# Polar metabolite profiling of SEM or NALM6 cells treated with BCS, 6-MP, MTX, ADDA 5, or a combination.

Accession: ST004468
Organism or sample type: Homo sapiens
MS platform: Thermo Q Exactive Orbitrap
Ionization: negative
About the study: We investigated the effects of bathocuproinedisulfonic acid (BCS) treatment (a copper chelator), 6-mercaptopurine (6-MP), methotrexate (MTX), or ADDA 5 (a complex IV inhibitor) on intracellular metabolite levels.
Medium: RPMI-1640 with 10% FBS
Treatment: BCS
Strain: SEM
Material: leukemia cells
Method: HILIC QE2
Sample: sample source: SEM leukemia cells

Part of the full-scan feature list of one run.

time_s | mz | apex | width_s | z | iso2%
571 | 292.067 | 1.4e6 | 15 | - | -
571 | 219.052 | 9.3e5 | 9 | - | -
571 | 201.022 | 6.0e5 | 10 | - | -
571 | 338.073 | 5.0e5 | 8 | - | -
571 | 290.990 | 4.8e5 | 22 | 1 | -
571 | 392.064 | 3.7e5 | 9 | - | -
571 | 389.034 | 2.9e5 | 8 | - | -
571 | 390.998 | 2.5e5 | 8 | - | -
571 | 477.070 | 2.5e5 | 12 | - | -
571 | 295.067 | 2.1e5 | 12 | - | -
571 | 273.092 | 2.1e5 | 6 | - | -
571 | 256.236 | 2.0e5 | 20 | - | -
571 | 534.958 | 1.8e5 | 15 | - | -
571 | 331.049 | 1.8e5 | 6 | - | -
571 | 333.047 | 1.7e5 | 18 | - | -
572 | 262.057 | 4.6e5 | 9 | - | -
573 | 85.029 | 2.6e6 | 39 | - | -
573 | 111.010 | 2.4e6 | 18 | - | -
573 | 175.053 | 6.3e5 | 4 | - | -
573 | 161.010 | 5.6e5 | 66 | - | -
573 | 249.062 | 4.4e5 | 13 | - | -
573 | 259.046 | 4.3e5 | 13 | - | -
573 | 175.049 | 4.0e5 | 6 | - | -
573 | 259.057 | 2.9e5 | 8 | - | -
573 | 321.083 | 2.7e5 | 19 | - | -
573 | 206.031 | 2.6e5 | 29 | - | -
573 | 322.050 | 2.5e5 | 10 | - | -
573 | 116.984 | 2.4e5 | 12 | - | -
573 | 409.008 | 2.1e5 | 9 | - | -
573 | 121.042 | 2.1e5 | 32 | - | -
573 | 288.083 | 2.1e5 | 6 | - | -
573 | 233.031 | 1.9e5 | 4 | - | -
573 | 393.067 | 1.8e5 | 9 | - | -
573 | 291.008 | 1.7e5 | 4 | - | -
574 | 534.123 | 1.3e6 | 13 | 1 | 5
574 | 146.040 | 5.8e5 | 6 | - | -
574 | 364.991 | 3.4e5 | 4 | - | -
574 | 389.084 | 3.2e5 | 11 | - | -
574 | 327.034 | 2.8e5 | 13 | - | -
574 | 128.008 | 2.3e5 | 6 | - | -
574 | 115.041 | 1.7e5 | 7 | - | -
575 | 573.031 | 6.9e5 | 15 | - | -
575 | 344.060 | 6.2e5 | 12 | - | -
575 | 317.032 | 3.1e5 | 15 | 1 | -
575 | 169.993 | 1.2e6 | 34 | - | -
575 | 74.025 | 7.2e5 | 13 | - | -
575 | 319.078 | 5.3e5 | 39 | - | -
575 | 147.044 | 4.7e5 | 12 | - | -
575 | 139.024 | 4.0e5 | 18 | - | -
575 | 154.016 | 3.5e5 | 45 | - | -
575 | 208.047 | 3.4e5 | 12 | - | -
575 | 344.048 | 2.2e5 | 6 | - | -
575 | 185.010 | 2.1e5 | 6 | - | -
575 | 319.048 | 1.9e5 | 10 | - | -
577 | 315.081 | 4.3e5 | 8 | - | -
577 | 99.009 | 2.4e6 | 10 | 1 | -
577 | 152.061 | 1.5e6 | 12 | - | -
577 | 550.118 | 9.4e5 | 12 | 1 | 6
577 | 168.029 | 9.3e5 | 13 | - | -
577 | 276.072 | 3.3e5 | 28 | - | -
577 | 287.041 | 3.2e5 | 13 | - | -
577 | 125.026 | 3.2e5 | 39 | - | -
577 | 568.129 | 2.7e5 | 15 | 1 | -
577 | 134.051 | 2.4e5 | 7 | - | -
577 | 893.224 | 2.1e5 | 9 | - | -
577 | 311.015 | 1.7e5 | 15 | - | -
578 | 405.068 | 4.2e5 | 19 | - | -
578 | 409.099 | 1.3e6 | 35 | - | -
578 | 104.036 | 1.1e6 | 13 | - | -
578 | 358.091 | 4.2e5 | 13 | - | -
578 | 589.026 | 3.9e5 | 12 | 1 | -
578 | 108.043 | 3.1e5 | 10 | - | -
578 | 160.026 | 3.0e5 | 26 | - | -
578 | 86.025 | 2.7e5 | 18 | - | -
578 | 408.059 | 2.2e5 | 15 | - | -
578 | 156.014 | 2.1e5 | 38 | - | -
578 | 131.025 | 2.0e5 | 15 | - | -
578 | 909.220 | 1.8e5 | 9 | - | -
578 | 362.110 | 1.8e5 | 20 | - | -
578 | 221.031 | 1.7e5 | 9 | - | -
580 | 329.112 | 6.4e5 | 9 | 1 | -
580 | 353.009 | 3.2e5 | 10 | 1 | -
580 | 566.114 | 1.7e5 | 9 | - | -
580 | 396.999 | 1.4e6 | 13 | 1 | 9
580 | 214.049 | 1.3e6 | 12 | - | -
580 | 170.010 | 3.1e5 | 16 | - | -
580 | 505.144 | 2.4e5 | 9 | - | -
580 | 580.065 | 2.4e5 | 13 | 1 | -
580 | 574.035 | 2.0e5 | 13 | - | -
580 | 258.062 | 1.8e5 | 13 | - | -
581 | 262.018 | 4.0e5 | 13 | - | -
581 | 185.970 | 3.5e5 | 20 | - | -
581 | 95.962 | 3.3e5 | 15 | - | -
581 | 337.041 | 2.5e5 | 19 | - | -
581 | 216.052 | 2.5e5 | 18 | - | -
581 | 102.020 | 2.4e5 | 31 | - | -
581 | 138.987 | 2.3e5 | 25 | - | -
581 | 146.095 | 2.3e5 | 7 | - | -
581 | 201.052 | 2.0e5 | 18 | - | -
581 | 242.080 | 2.0e5 | 12 | - | -
581 | 259.977 | 1.9e5 | 6 | - | -
581 | 717.192 | 1.8e5 | 6 | - | -
581 | 129.093 | 1.8e5 | 9 | - | -
581 | 756.101 | 1.8e5 | 6 | - | -
581 | 166.055 | 1.7e5 | 44 | - | -
583 | 244.059 | 2.6e6 | 13 | 1 | -
583 | 323.062 | 2.1e6 | 30 | 1 | -
583 | 78.959 | 1.6e6 | 10 | - | -
583 | 168.044 | 1.3e6 | 16 | - | -
583 | 294.083 | 8.0e5 | 16 | 1 | 8
583 | 374.085 | 4.2e5 | 30 | - | -
583 | 401.057 | 3.4e5 | 10 | - | -
583 | 152.013 | 3.3e5 | 15 | - | -
583 | 280.035 | 2.3e5 | 9 | - | -
583 | 190.073 | 2.2e5 | 18 | - | -
583 | 218.036 | 2.0e5 | 12 | - | -
583 | 136.042 | 1.8e5 | 15 | - | -
583 | 200.057 | 1.8e5 | 10 | - | -
584 | 175.088 | 7.0e5 | 10 | - | -
584 | 134.049 | 6.7e5 | 15 | - | -
584 | 122.987 | 5.9e5 | 16 | - | -
584 | 175.041 | 3.1e5 | 15 | - | -
584 | 218.068 | 2.2e5 | 9 | - | -
584 | 137.026 | 1.8e5 | 12 | - | -
586 | 349.042 | 2.6e5 | 35 | - | -
586 | 367.071 | 2.3e5 | 10 | - | -
586 | 116.037 | 1.9e5 | 16 | - | -
586 | 199.171 | 1.9e5 | 18 | - | -
586 | 248.041 | 1.9e5 | 16 | - | -
586 | 235.046 | 1.7e5 | 4 | - | -
587 | 261.073 | 2.9e6 | 12 | 1 | -
587 | 114.021 | 4.7e5 | 18 | - | -
587 | 130.052 | 3.8e5 | 10 | - | -
587 | 300.049 | 2.5e5 | 13 | - | -
589 | 132.032 | 2.5e6 | 12 | 1 | -
589 | 339.959 | 1.3e6 | 19 | - | -
589 | 263.041 | 4.1e5 | 13 | - | -
589 | 175.036 | 3.8e5 | 15 | - | -
589 | 175.044 | 3.2e5 | 6 | - | -
589 | 322.078 | 2.5e5 | 27 | - | -
589 | 163.053 | 2.5e5 | 18 | - | -
589 | 157.015 | 2.2e5 | 18 | - | -
589 | 88.040 | 2.1e5 | 16 | - | -
589 | 153.991 | 2.1e5 | 7 | - | -
589 | 862.157 | 2.0e5 | 6 | - | -
589 | 352.089 | 1.9e5 | 13 | - | -
589 | 93.035 | 1.7e5 | 19 | - | -
590 | 137.042 | 1.2e6 | 12 | - | -
590 | 686.124 | 1.0e6 | 10 | 1 | 14
590 | 327.047 | 8.7e5 | 15 | 1 | 4
590 | 118.052 | 7.7e5 | 12 | - | -
590 | 175.019 | 7.2e5 | 19 | - | -
590 | 181.063 | 4.8e5 | 16 | - | -
590 | 179.047 | 3.1e5 | 18 | - | -
590 | 154.004 | 2.9e5 | 6 | - | -
590 | 137.037 | 2.4e5 | 34 | - | -
590 | 151.995 | 2.2e5 | 28 | - | -
590 | 175.038 | 2.1e5 | 6 | - | -
590 | 183.031 | 1.9e5 | 16 | - | -
590 | 198.986 | 1.7e5 | 10 | - | -
591 | 320.063 | 2.0e6 | 47 | - | -
591 | 558.066 | 3.6e5 | 13 | 1 | -
591 | 525.037 | 3.3e5 | 13 | 1 | -
592 | 307.065 | 3.1e6 | 12 | 1 | -
592 | 335.062 | 7.9e5 | 16 | 1 | -
592 | 123.058 | 4.7e5 | 18 | - | -
592 | 150.045 | 4.0e5 | 13 | - | -
592 | 121.031 | 4.0e5 | 51 | - | -
592 | 225.052 | 2.7e5 | 12 | - | -
592 | 154.996 | 2.1e5 | 7 | - | -
592 | 160.009 | 2.0e5 | 12 | - | -
592 | 102.028 | 2.0e5 | 6 | - | -
592 | 614.145 | 1.9e5 | 26 | 1 | -
592 | 340.963 | 1.8e5 | 16 | - | -
592 | 341.955 | 1.7e5 | 11 | - | -
593 | 306.056 | 1.5e6 | 13 | - | -
593 | 251.024 | 6.5e5 | 12 | - | -
593 | 197.058 | 5.2e5 | 13 | - | -
593 | 126.021 | 3.9e5 | 35 | - | -
593 | 226.084 | 3.6e5 | 11 | - | -
593 | 144.031 | 2.9e5 | 25 | - | -
593 | 321.066 | 2.8e5 | 48 | - | -
593 | 453.089 | 2.7e5 | 35 | 1 | -
593 | 363.057 | 2.4e5 | 12 | - | -
593 | 242.177 | 1.7e5 | 15 | - | -
593 | 169.063 | 1.7e5 | 7 | - | -
594 | 286.050 | 3.4e5 | 10 | - | -
594 | 260.071 | 2.2e5 | 12 | - | -
594 | 309.060 | 1.7e5 | 10 | - | -
594 | 347.039 | 2.7e6 | 11 | 1 | -
594 | 124.000 | 1.9e6 | 15 | - | -
594 | 678.076 | 2.6e5 | 8 | 1 | -
594 | 354.073 | 2.4e5 | 10 | - | -
594 | 569.013 | 2.3e5 | 9 | 1 | -
594 | 335.043 | 2.0e5 | 20 | - | -
594 | 153.032 | 1.9e5 | 19 | - | -
594 | 304.047 | 1.9e5 | 7 | - | -
594 | 433.084 | 1.8e5 | 17 | - | -
594 | 264.072 | 1.7e5 | 16 | - | -
594 | 123.010 | 1.7e5 | 37 | - | -
